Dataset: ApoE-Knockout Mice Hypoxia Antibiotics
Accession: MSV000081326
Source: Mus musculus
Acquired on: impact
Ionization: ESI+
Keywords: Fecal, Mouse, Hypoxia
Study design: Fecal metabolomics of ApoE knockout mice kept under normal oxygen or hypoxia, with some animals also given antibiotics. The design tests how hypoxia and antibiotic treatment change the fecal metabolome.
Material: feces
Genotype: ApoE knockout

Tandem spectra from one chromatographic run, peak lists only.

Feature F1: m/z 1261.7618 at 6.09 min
[366.1391,1.00] | [204.0871,0.67] | [186.0761,0.34] | [367.1461,0.25] | [168.0691,0.14] | [782.5733,0.10] | [126.0560,0.08] | [554.5087,0.07] | [555.5175,0.06] | [205.0915,0.06] | [144.0645,0.05] | [184.0752,0.05] | [366.0464,0.05] | [572.5109,0.05] | [138.0560,0.05] | [187.0794,0.04] | [159.0141,0.04] | [156.0672,0.04] | [368.1449,0.04] | [725.4539,0.04] | [783.5684,0.04] | [263.1065,0.04] | [109.0277,0.03] | [453.3319,0.03] | [98.0645,0.03] | [103.1112,0.03] | [528.1987,0.03] | [806.5578,0.03]

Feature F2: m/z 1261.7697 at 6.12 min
[366.1400,1.00] | [204.0876,0.62] | [186.0779,0.32] | [144.0654,0.18] | [138.0562,0.15] | [367.1416,0.10] | [146.9836,0.09] | [168.0675,0.08] | [145.0686,0.06] | [783.5797,0.06] | [782.5760,0.05] | [724.5159,0.05] | [126.0541,0.05] | [368.1443,0.05] | [572.5262,0.05] | [184.0701,0.05] | [809.6024,0.04] | [205.0887,0.04] | [577.5191,0.04] | [806.5663,0.04] | [496.3458,0.04] | [724.4768,0.04] | [187.0794,0.04] | [599.5106,0.04] | [86.0967,0.03] | [723.3264,0.03] | [884.5480,0.03] | [222.0914,0.03]

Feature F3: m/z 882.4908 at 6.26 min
[305.9807,1.00] | [882.4957,0.29] | [306.9817,0.23] | [184.0734,0.12] | [284.0021,0.12] | [303.9869,0.10] | [269.0064,0.07] | [577.5254,0.06] | [307.9857,0.05] | [147.1190,0.05] | [210.1147,0.05] | [322.0129,0.05] | [323.9902,0.05] | [239.2413,0.05] | [257.9554,0.05] | [603.5275,0.05] | [782.5670,0.05] | [323.0139,0.04] | [229.9481,0.04] | [146.8968,0.04] | [498.1445,0.04] | [880.4981,0.04] | [104.1068,0.04] | [195.1388,0.04] | [606.5458,0.04] | [721.4642,0.04] | [146.9795,0.04] | [308.0262,0.04]

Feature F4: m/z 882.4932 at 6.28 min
[305.9791,1.00] | [882.4910,0.32] | [306.9822,0.30] | [289.9897,0.13] | [307.9766,0.10] | [577.5281,0.09] | [104.1031,0.07] | [283.9906,0.07] | [305.8922,0.07] | [880.4829,0.06] | [500.3426,0.06] | [578.5100,0.06] | [246.9087,0.06] | [604.5353,0.06] | [563.3842,0.06] | [605.5403,0.06] | [124.9959,0.05] | [737.4595,0.05] | [187.8858,0.05] | [289.9349,0.05] | [322.0302,0.05] | [100.0286,0.05] | [125.1362,0.05] | [206.0558,0.05] | [445.1400,0.05] | [567.3284,0.04] | [783.4622,0.04] | [502.3371,0.04]

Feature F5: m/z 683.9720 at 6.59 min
[133.0857,1.00] | [177.1128,0.86] | [188.1054,0.37] | [221.1335,0.32] | [495.2608,0.29] | [607.3839,0.29] | [496.2681,0.28] | [283.1761,0.27] | [377.2185,0.26] | [300.2887,0.24] | [252.2643,0.23] | [89.0592,0.20] | [195.1166,0.20] | [515.3447,0.19] | [124.0850,0.18] | [552.3258,0.18] | [217.1261,0.18] | [608.3981,0.18] | [430.2961,0.16] | [111.1150,0.16] | [119.1111,0.16] | [160.1413,0.16] | [275.2007,0.16] | [665.4790,0.15] | [507.2735,0.15] | [551.3301,0.15] | [84.0908,0.15] | [87.0362,0.15]

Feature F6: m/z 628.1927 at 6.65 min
[355.0699,1.00] | [223.0638,0.83] | [299.0633,0.72] | [225.0449,0.60] | [285.0098,0.47] | [359.0272,0.45] | [356.0709,0.30] | [167.0567,0.23] | [341.0178,0.19] | [281.0527,0.19] | [300.0647,0.18] | [303.0198,0.18] | [301.0614,0.16] | [224.0646,0.16] | [373.0862,0.14] | [357.0643,0.14] | [266.9997,0.13] | [360.0299,0.13] | [429.0896,0.13] | [286.0093,0.12] | [371.1022,0.12] | [226.0434,0.12] | [304.0219,0.09] | [375.0765,0.09] | [207.0383,0.09] | [287.0090,0.09] | [297.0832,0.08] | [227.0214,0.08]

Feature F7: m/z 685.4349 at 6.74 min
[685.4360,1.00] | [496.2763,0.09] | [665.4415,0.07] | [184.0710,0.07] | [554.3195,0.06] | [666.6354,0.06] | [610.3950,0.05] | [469.2467,0.05] | [179.0606,0.05] | [264.2646,0.04] | [490.4765,0.04] | [683.7999,0.04] | [526.8590,0.04] | [337.1830,0.04] | [440.2135,0.04] | [118.0940,0.04] | [552.3319,0.04] | [95.0744,0.04] | [206.0444,0.04] | [282.2830,0.04] | [337.2654,0.04] | [188.1534,0.04] | [552.2750,0.03] | [666.4449,0.03] | [608.4007,0.03] | [135.1142,0.03] | [301.2992,0.03] | [609.4080,0.03]

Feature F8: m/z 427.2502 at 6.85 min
[247.0120,1.00] | [232.9947,0.74] | [179.0020,0.50] | [231.0161,0.50] | [180.9807,0.48] | [214.9844,0.40] | [229.0055,0.38] | [194.9941,0.38] | [281.0690,0.35] | [197.0115,0.32] | [265.0740,0.30] | [198.9899,0.28] | [196.9759,0.27] | [427.2512,0.26] | [216.9986,0.25] | [295.0854,0.24] | [233.9963,0.21] | [213.0053,0.21] | [297.0638,0.20] | [315.0754,0.20] | [164.9839,0.20] | [248.9954,0.20] | [247.0610,0.19] | [248.0122,0.18] | [200.9858,0.17] | [214.0077,0.17] | [217.9986,0.16] | [234.9937,0.16]

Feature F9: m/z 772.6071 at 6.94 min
[184.0737,1.00] | [146.9838,0.11] | [186.0831,0.10] | [185.0770,0.08] | [772.5956,0.07] | [89.0583,0.07] | [177.1141,0.06] | [104.1086,0.06] | [134.0894,0.05] | [525.8307,0.05] | [484.3520,0.05] | [133.0893,0.04] | [98.9837,0.04] | [755.6161,0.04] | [239.2245,0.04] | [99.0808,0.04] | [333.2507,0.04] | [184.2323,0.04] | [178.1179,0.04] | [88.1208,0.03] | [141.1636,0.03] | [311.2757,0.03] | [523.3405,0.03] | [135.1044,0.03] | [282.2754,0.03] | [502.2374,0.03] | [753.4659,0.03] | [125.0012,0.03]

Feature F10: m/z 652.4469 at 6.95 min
[218.1545,1.00] | [435.2994,0.83] | [436.3001,0.34] | [219.1597,0.21] | [264.2665,0.19] | [437.3098,0.13] | [265.2769,0.08] | [300.2948,0.06] | [282.2770,0.05] | [157.1239,0.05] | [410.0711,0.05] | [173.0993,0.04] | [284.2864,0.04] | [252.2654,0.04] | [535.8281,0.04] | [178.1248,0.04] | [176.1103,0.04] | [218.0925,0.04] | [258.1868,0.04] | [284.7634,0.04] | [310.2752,0.04] | [215.1732,0.03] | [228.1850,0.03] | [283.2834,0.03] | [584.8693,0.03] | [171.1321,0.03] | [544.0321,0.03] | [215.1072,0.03]

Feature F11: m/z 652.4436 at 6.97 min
[435.2993,1.00] | [218.1542,0.97] | [436.3026,0.22] | [219.1581,0.20] | [264.2689,0.20] | [437.3088,0.07] | [220.1606,0.06] | [265.2634,0.05] | [340.3550,0.04] | [282.2834,0.04] | [252.2718,0.04] | [436.2106,0.04] | [650.4964,0.04] | [175.0962,0.04] | [283.2531,0.04] | [247.1538,0.04] | [286.1932,0.04] | [435.2039,0.04] | [606.6044,0.04] | [217.9718,0.04] | [242.1546,0.04] | [349.2033,0.04] | [242.8430,0.04] | [279.2955,0.04] | [355.3755,0.04] | [300.2950,0.03] | [278.2867,0.03] | [282.2318,0.03]

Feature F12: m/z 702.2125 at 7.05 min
[355.0695,1.00] | [299.0627,0.70] | [223.0646,0.53] | [359.0291,0.46] | [356.0703,0.33] | [225.0432,0.28] | [429.0919,0.28] | [285.0105,0.26] | [357.0665,0.25] | [341.0208,0.19] | [281.0522,0.17] | [167.0577,0.16] | [300.0602,0.15] | [371.1000,0.15] | [303.0170,0.14] | [297.0793,0.14] | [373.0819,0.13] | [224.0639,0.13] | [301.0626,0.11] | [430.0894,0.11] | [360.0327,0.11] | [207.0312,0.10] | [266.9978,0.10] | [287.0053,0.08] | [431.0908,0.08] | [286.0101,0.07] | [361.0235,0.07] | [226.0439,0.07]

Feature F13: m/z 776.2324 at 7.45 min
[355.0693,1.00] | [359.0294,0.60] | [223.0646,0.56] | [299.0630,0.51] | [371.0998,0.38] | [356.0703,0.26] | [285.0105,0.24] | [357.0686,0.21] | [360.0279,0.20] | [300.0637,0.19] | [184.0751,0.19] | [167.0581,0.19] | [429.0890,0.19] | [225.0435,0.18] | [372.1018,0.16] | [361.0292,0.15] | [301.0616,0.15] | [303.0192,0.14] | [281.0509,0.14] | [431.0868,0.13] | [297.0797,0.13] | [341.0164,0.13] | [430.0911,0.11] | [286.0119,0.10] | [268.9789,0.09] | [373.0818,0.09] | [224.0629,0.09] | [374.0789,0.09]

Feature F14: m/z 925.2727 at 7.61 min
[355.0676,1.00] | [429.0884,0.47] | [299.0628,0.42] | [371.1028,0.35] | [356.0703,0.34] | [359.0282,0.31] | [360.0320,0.25] | [223.0641,0.22] | [357.0697,0.19] | [445.1252,0.18] | [239.0925,0.17] | [431.0757,0.17] | [373.0884,0.15] | [300.0652,0.14] | [281.0521,0.14] | [225.0562,0.13] | [285.0107,0.13] | [167.0572,0.11] | [372.0980,0.11] | [415.0426,0.11] | [286.0125,0.10] | [358.9748,0.09] | [266.9830,0.09] | [503.1151,0.09] | [564.0656,0.09] | [287.0147,0.08] | [374.1008,0.08] | [430.0888,0.08]

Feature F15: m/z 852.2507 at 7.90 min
[355.0707,1.00] | [299.0604,0.60] | [371.1015,0.51] | [223.0635,0.49] | [359.0264,0.40] | [357.0657,0.38] | [356.0712,0.37] | [373.0769,0.31] | [167.0572,0.29] | [429.0872,0.29] | [285.0071,0.25] | [372.0980,0.22] | [374.0828,0.21] | [281.0542,0.21] | [360.0304,0.18] | [303.0243,0.18] | [341.0223,0.18] | [300.0634,0.16] | [286.0164,0.14] | [503.1031,0.14] | [297.0800,0.13] | [446.1252,0.13] | [361.0338,0.12] | [239.0955,0.12] | [358.0730,0.11] | [430.0928,0.11] | [415.0300,0.11] | [225.0434,0.10]
